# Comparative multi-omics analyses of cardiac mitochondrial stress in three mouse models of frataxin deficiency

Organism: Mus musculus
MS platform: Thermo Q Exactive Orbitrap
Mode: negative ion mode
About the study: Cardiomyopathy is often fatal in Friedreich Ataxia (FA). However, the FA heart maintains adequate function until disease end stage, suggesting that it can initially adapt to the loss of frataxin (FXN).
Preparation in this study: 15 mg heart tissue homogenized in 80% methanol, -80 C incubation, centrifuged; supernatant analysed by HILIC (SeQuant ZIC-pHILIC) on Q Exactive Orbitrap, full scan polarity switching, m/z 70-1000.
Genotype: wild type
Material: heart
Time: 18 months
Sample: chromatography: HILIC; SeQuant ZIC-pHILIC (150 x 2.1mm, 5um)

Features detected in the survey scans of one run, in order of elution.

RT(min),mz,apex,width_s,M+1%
14.36,246.981,2.1e4,21,-
14.38,150.001,3.3e4,21,-
14.38,174.004,3.0e4,17,-
14.38,154.062,2.5e4,66,-
14.38,364.961,2.3e4,17,-
14.40,387.045,1.5e5,12,13
14.40,132.030,8.8e4,32,-
14.40,127.004,7.3e4,17,-
14.40,311.050,5.4e4,11,-
14.40,475.061,3.8e4,11,-
14.40,168.005,3.4e4,50,-
14.40,638.031,2.4e4,9,-
14.40,350.861,2.3e4,24,-
14.42,272.883,1.5e5,47,-
14.42,262.953,1.1e5,16,-
14.42,168.981,8.9e4,16,-
14.42,388.993,5.1e4,11,-
14.42,579.143,3.7e4,8,-
14.42,409.027,3.0e4,8,-
14.42,340.930,2.9e4,15,-
14.42,427.039,2.4e4,9,-
14.45,395.088,8.0e4,15,-
14.45,447.012,3.9e4,12,-
14.45,325.071,3.8e4,12,-
14.45,208.947,3.6e4,11,-
14.45,408.891,3.0e4,51,-
14.47,228.921,6.7e4,15,-
14.47,287.953,4.7e4,13,-
14.47,200.965,4.2e4,8,-
14.47,132.995,4.1e4,13,-
14.47,209.976,3.4e4,13,-
14.49,288.950,2.1e5,12,-
14.49,210.972,1.5e5,12,-
14.49,186.965,9.5e4,13,-
14.49,229.047,8.4e4,11,-
14.49,457.050,6.8e4,9,-
14.49,546.075,5.3e4,15,-
14.49,366.927,4.1e4,11,-
14.49,270.939,3.8e4,11,-
14.49,177.032,3.3e4,28,-
